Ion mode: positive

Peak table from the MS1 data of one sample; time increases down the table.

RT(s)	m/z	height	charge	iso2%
447	435.181	8.5e3	1	-
447	351.218	3.7e4	1	15
447	383.165	1.7e4	1	-
447	259.170	9.2e3	1	-
447	389.172	7.1e3	-	-
447	558.390	6.1e3	-	-
447	287.201	5.6e3	-	-
447	812.609	5.5e3	-	-
447	131.084	4.8e3	-	-
447	769.579	4.3e3	-	-
448	329.577	3.8e4	1	-
448	293.228	2.9e4	-	-
448	540.342	1.5e4	1	-
448	717.414	9.1e3	1	-
448	215.179	8.4e3	-	-
448	128.061	8.0e3	-	-
448	766.570	7.9e3	1	-
448	115.053	7.3e3	-	-
448	273.183	6.5e3	-	-
448	833.580	6.5e3	-	-
448	245.154	6.5e3	-	-
448	755.537	6.5e3	-	-
448	805.552	6.4e3	-	-
448	294.227	6.2e3	-	-
448	283.206	6.0e3	1	-
448	723.429	5.9e3	-	-
448	233.152	5.5e3	-	-
448	452.170	5.4e3	-	-
448	794.595	5.4e3	1	-
448	175.147	5.2e3	-	-
448	546.485	4.5e3	-	-
448	830.560	4.3e3	1	-
448	584.406	9.3e3	1	-
448	762.602	6.5e3	-	-
449	305.247	3.7e4	1	-
449	522.355	1.1e4	1	-
449	502.326	9.3e3	1	-
449	562.420	2.1e4	1	-
449	679.415	6.0e3	1	-
450	564.403	8.5e3	1	-
450	256.263	3.7e4	-	-
450	142.984	4.8e3	-	-
450	241.885	8.3e3	-	-
450	151.034	6.9e3	-	-
450	77.038	5.5e3	-	-
451	762.600	8.0e3	-	-
451	257.266	5.6e3	-	-
451	343.286	1.7e4	-	-
451	560.377	5.9e3	-	-
451	427.286	1.4e4	-	-
451	450.295	6.3e3	-	-
451	133.062	4.3e3	-	-
452	403.280	1.1e4	1	-
452	352.177	2.5e4	1	38
452	311.152	2.3e4	-	-
452	381.298	1.7e4	1	-
452	255.232	1.4e4	-	-
452	385.346	1.2e4	1	-
452	334.205	1.0e4	1	-
452	313.147	9.1e3	1	-
452	293.177	8.9e3	1	-
452	312.152	5.2e3	-	-
452	219.210	3.3e4	1	-
452	199.187	8.8e3	-	-
452	318.227	8.6e3	1	22
453	796.543	4.9e3	-	-
453	484.436	3.3e4	1	-
453	377.185	1.4e4	2	-
453	378.183	6.4e3	2	-
453	368.198	2.5e4	-	-
453	455.180	2.4e4	1	-
453	714.737	1.9e4	-	-
453	159.077	1.6e4	-	-
453	473.413	1.4e4	-	-
453	325.138	8.0e3	-	-
453	753.358	7.1e3	-	-
453	360.210	6.3e3	2	-
453	529.254	6.3e3	1	-
454	735.672	1.8e4	-	-
454	377.181	1.4e4	2	-
454	804.397	1.2e4	1	-
454	602.414	6.0e3	1	-
454	510.450	3.1e4	1	-
454	703.450	5.0e3	-	-
454	757.372	7.6e3	1	-
454	787.409	4.9e3	1	-
454	777.376	4.8e3	-	-
455	245.224	1.6e4	1	-
455	413.267	1.4e4	-	-
455	121.100	8.7e3	-	-
455	633.519	8.4e3	1	-
455	757.380	7.1e3	1	-
455	601.515	6.6e3	1	-
455	163.147	6.4e3	-	-
455	563.262	4.9e3	-	-
455	327.216	3.6e4	1	-
455	207.137	2.9e4	1	-
455	359.165	2.9e4	1	-
455	733.377	2.3e4	1	-
455	669.414	2.0e4	1	12
455	687.387	1.9e4	1	45
455	605.548	1.6e4	1	-
455	128.062	1.5e4	-	-
455	203.179	1.4e4	1	-
455	603.532	1.4e4	1	-
455	223.170	1.4e4	-	-
455	115.053	1.4e4	-	-
455	627.531	1.4e4	1	-
455	790.559	1.2e4	1	-
455	177.164	1.1e4	-	-
455	171.116	1.1e4	-	-
455	135.117	1.0e4	-	-
455	191.180	1.0e4	-	-
455	209.153	9.7e3	-	-
455	717.681	9.2e3	-	-
455	189.126	8.5e3	-	-
455	411.179	8.0e3	1	-
455	105.069	8.0e3	-	-
455	609.488	7.7e3	-	-
455	91.054	7.6e3	-	-
455	147.116	7.4e3	-	-
455	145.101	7.0e3	-	-
455	129.069	7.0e3	-	-
455	816.580	6.9e3	1	-
455	167.106	6.7e3	-	-
455	599.501	6.7e3	1	-
455	592.466	6.6e3	1	-
455	133.100	6.6e3	-	-
455	772.609	6.2e3	-	-
455	378.297	5.8e3	-	-
455	629.549	5.5e3	1	-
455	173.133	5.5e3	-	-
455	739.400	5.4e3	-	-
455	263.198	5.4e3	-	-
455	307.666	5.3e3	-	-
455	614.454	5.1e3	1	-
455	181.121	5.1e3	-	-
455	205.196	5.1e3	-	-
455	546.357	4.9e3	-	-
455	241.194	4.6e3	-	-
455	118.065	3.3e4	-	-
455	778.532	3.1e4	1	-
455	217.158	1.8e4	-	-
455	184.072	1.6e4	-	-
455	762.600	1.5e4	-	-
455	131.085	1.2e4	-	-
455	249.185	1.2e4	1	-
455	185.131	1.1e4	-	-
455	417.198	1.1e4	-	-
455	577.518	1.1e4	1	-
455	744.589	1.1e4	1	-
455	724.517	9.4e3	-	-
455	175.148	9.1e3	-	-
455	346.273	8.3e3	-	-
455	755.371	8.0e3	1	-
455	343.788	7.8e3	-	-
455	193.121	7.6e3	-	-
455	137.132	7.2e3	-	-
455	117.069	7.2e3	-	-
455	161.095	7.2e3	-	-
455	747.597	7.0e3	1	-
455	575.502	6.7e3	-	-
455	465.237	6.7e3	-	-
455	119.085	6.6e3	-	-
455	149.094	6.4e3	-	-
455	592.473	6.2e3	1	-
455	443.251	6.0e3	-	-
455	358.165	5.7e3	-	-
455	157.101	5.6e3	-	-
455	187.148	5.6e3	-	-
455	213.164	5.3e3	-	-
455	625.518	5.0e3	-	-
455	243.210	5.0e3	-	-
455	231.176	4.6e3	-	-
455	584.406	4.5e3	-	-
456	732.552	2.6e4	-	-
456	766.569	1.9e4	1	-
456	675.431	1.4e4	1	-
456	850.548	1.2e4	1	-
456	830.558	1.2e4	-	-
456	782.846	1.0e4	-	-
456	836.611	9.3e3	-	-
456	813.681	9.0e3	1	23
456	725.830	8.2e3	-	-
456	536.464	6.6e3	-	-
456	770.606	5.9e3	-	-
456	271.282	5.7e3	-	-
456	740.553	5.6e3	-	-
456	734.583	4.6e3	-	-
456	337.104	4.4e3	-	-
456	502.325	2.8e4	1	-
456	365.172	9.7e3	-	-
456	793.552	6.4e3	-	-
456	485.187	5.1e3	-	-
456	876.571	5.1e3	-	-
456	524.305	4.9e3	-	-
456	566.456	4.5e3	-	-
456	746.593	1.7e4	-	-
456	703.844	5.5e3	-	-
457	733.554	6.4e3	-	-
457	171.138	1.3e4	-	-
457	420.330	7.5e3	-	-
457	265.253	4.4e3	-	-
457	448.363	4.9e3	-	-
458	544.375	2.0e4	1	18
458	407.315	1.3e4	1	-
458	510.353	6.1e3	-	-
458	149.081	4.6e3	-	-
459	353.231	5.4e3	-	-
459	174.127	4.3e3	-	-
459	369.209	2.9e4	1	-
459	385.181	8.2e3	-	-
459	331.593	6.6e3	-	-
459	217.104	6.6e3	-	-
459	247.167	6.0e3	-	-
459	295.241	5.4e3	-	-
460	628.435	4.3e3	-	-
460	506.359	2.6e4	1	-
460	709.492	4.4e3	-	-
461	282.277	2.3e4	1	-
461	546.485	9.8e3	1	-
461	443.217	9.1e3	-	-
461	528.341	6.0e3	-	-
461	574.382	5.3e3	-	-
461	610.424	5.2e3	-	-
461	303.215	5.1e3	-	-
461	878.582	4.9e3	-	-
461	546.356	4.6e3	-	-
461	713.438	4.5e3	-	-
461	689.396	4.5e3	-	-
461	782.845	2.5e4	-	-
461	725.830	2.5e4	1	-
461	583.323	2.2e4	1	-
461	343.286	1.7e4	-	-
461	835.661	1.4e4	-	-
461	742.547	1.3e4	1	-
461	565.313	1.2e4	1	-
461	161.131	1.1e4	-	-
461	627.533	9.6e3	-	-
461	740.552	9.2e3	-	-
461	163.147	8.8e3	-	-
461	723.494	8.8e3	-	-
461	344.241	8.4e3	-	-
461	588.439	8.1e3	1	-
461	259.242	7.3e3	-	-
461	764.541	6.9e3	1	-
461	780.832	5.9e3	-	-
461	822.526	5.8e3	1	-
461	105.069	5.2e3	-	-
461	165.126	5.1e3	-	-
461	414.270	4.6e3	-	-
461	109.101	4.6e3	-	-
461	610.414	4.5e3	-	-
461	543.481	4.4e3	-	-
461	325.212	3.6e4	1	-
461	319.194	2.8e4	1	-
461	766.570	2.7e4	1	-
461	335.164	2.1e4	1	-
461	341.304	2.1e4	1	-
461	830.559	2.0e4	1	-
461	802.533	1.5e4	-	-
461	666.481	1.5e4	1	-
461	741.532	1.5e4	-	-
461	790.558	1.3e4	1	-
461	854.562	1.3e4	1	-
461	175.147	1.2e4	-	-
461	876.570	1.1e4	1	51
461	189.164	1.0e4	-	-
461	536.370	9.7e3	-	-
461	816.583	9.1e3	1	-
461	437.194	8.9e3	-	-
461	757.543	8.1e3	-	-
461	147.116	7.9e3	-	-
461	207.173	7.8e3	-	-
461	149.132	7.7e3	-	-
461	179.141	7.7e3	-	-
461	133.100	7.4e3	-	-
461	792.583	7.3e3	-	-
461	465.234	7.2e3	-	-
461	341.161	6.4e3	-	-
461	360.222	6.3e3	-	-
461	614.448	5.4e3	-	-
461	119.084	5.3e3	-	-
461	558.353	4.7e3	-	-
461	721.469	4.6e3	-	-
461	711.535	4.5e3	-	-
461	803.516	4.5e3	-	-
462	850.549	2.5e4	1	-
462	848.537	1.3e4	1	-
462	393.198	1.2e4	-	-
462	798.538	1.1e4	-	-
462	728.523	1.1e4	1	-
462	793.544	1.1e4	-	-
462	707.372	1.0e4	-	-
462	639.386	9.6e3	1	-
462	461.187	6.2e3	-	-
462	395.350	6.0e3	-	-
462	700.479	5.2e3	-	-
462	794.586	1.8e4	1	-
462	600.399	4.7e3	-	-
462	818.593	4.4e3	-	-
462	623.316	3.4e4	1	-
462	645.297	7.8e3	-	-
462	362.237	4.3e3	-	-
462	247.241	8.5e3	-	-
462	406.264	6.5e3	-	-
463	357.300	3.1e4	1	-
463	265.250	2.6e4	-	-
463	379.280	5.0e3	-	-
463	537.339	2.9e4	1	5
463	494.317	8.7e3	-	-
463	236.073	4.3e3	-	-
464	415.237	1.0e4	1	-
464	353.265	1.4e4	-	-
464	185.116	9.4e3	-	-
464	399.255	4.3e3	-	-
466	833.591	7.2e3	-	-
467	492.344	1.4e4	-	-
467	554.317	1.2e4	-	-
467	369.335	9.9e3	-	-
467	621.438	1.2e4	1	-
467	472.361	4.6e3	-	-
467	742.545	4.3e3	-	-
468	210.128	1.1e4	1	-
468	778.528	8.9e3	-	-
468	427.304	7.3e3	-	-
468	256.263	4.5e3	-	-
468	584.472	4.3e3	-	-
468	512.499	2.6e4	1	6
468	538.479	6.4e3	1	-
468	445.333	4.6e3	-	-
469	387.182	1.4e4	1	39
469	762.588	1.2e4	-	-
469	441.249	1.0e4	1	-
469	540.446	4.4e3	1	-
469	247.241	1.8e4	1	-
469	395.352	8.4e3	-	-
469	515.311	5.6e3	-	-
470	580.334	1.4e4	-	-
470	518.359	1.1e4	1	-
470	484.470	5.0e3	1	-
470	536.607	4.3e3	-	-
470	626.394	5.5e3	-	-
471	104.106	9.4e3	-	-
471	271.242	6.7e3	-	-
471	290.259	4.4e3	-	-
471	836.617	4.4e3	-	-
471	351.226	2.8e4	-	-
471	289.250	2.1e4	-	-
471	345.210	1.1e4	1	-
471	782.845	6.9e3	-	-
471	802.533	5.6e3	-	-
471	742.547	5.4e3	-	-
471	848.539	5.2e3	1	-
471	713.442	5.2e3	-	-
471	854.567	6.1e3	-	-
472	419.210	5.2e3	-	-
472	371.101	2.5e4	1	21
472	355.069	2.1e4	1	-
472	91.505	1.6e4	-	-
472	559.130	3.5e4	1	30
472	165.989	1.1e4	-	-
472	387.304	5.9e3	1	-
473	762.591	1.2e4	-	-
473	99.513	1.3e4	-	-
473	100.956	6.9e3	-	-
473	865.519	4.4e3	-	-
473	115.963	5.3e3	-	-
473	100.510	5.0e3	-	-
473	167.987	4.5e3	-	-
474	98.961	1.7e4	-	-
474	236.070	5.7e3	-	-
475	620.436	3.8e4	-	-
475	141.984	3.4e4	-	-
475	166.102	5.4e3	-	-
475	709.491	4.3e3	1	-
475	279.092	2.6e4	-	-
475	140.996	1.4e4	-	-
476	565.363	2.8e4	1	9
476	184.986	1.6e4	1	39
476	665.463	8.6e3	-	-
476	143.959	9.2e3	-	-
476	472.361	7.5e3	-	-
476	328.319	6.4e3	-	-
476	142.988	5.9e3	-	-
476	111.020	5.0e3	-	-
476	384.310	4.3e3	-	-
477	428.335	8.0e3	1	-
477	562.387	1.2e4	1	-
477	584.365	6.0e3	1	-
478	166.105	6.0e3	-	-
478	865.523	5.2e3	-	-
478	893.555	4.8e3	1	-
478	322.347	1.4e4	1	-
478	604.432	8.8e3	1	-
478	667.559	6.2e3	1	-
478	825.478	4.7e3	1	-
479	473.299	1.5e4	1	-
479	494.763	1.4e4	-	-
479	516.572	1.2e4	-	-
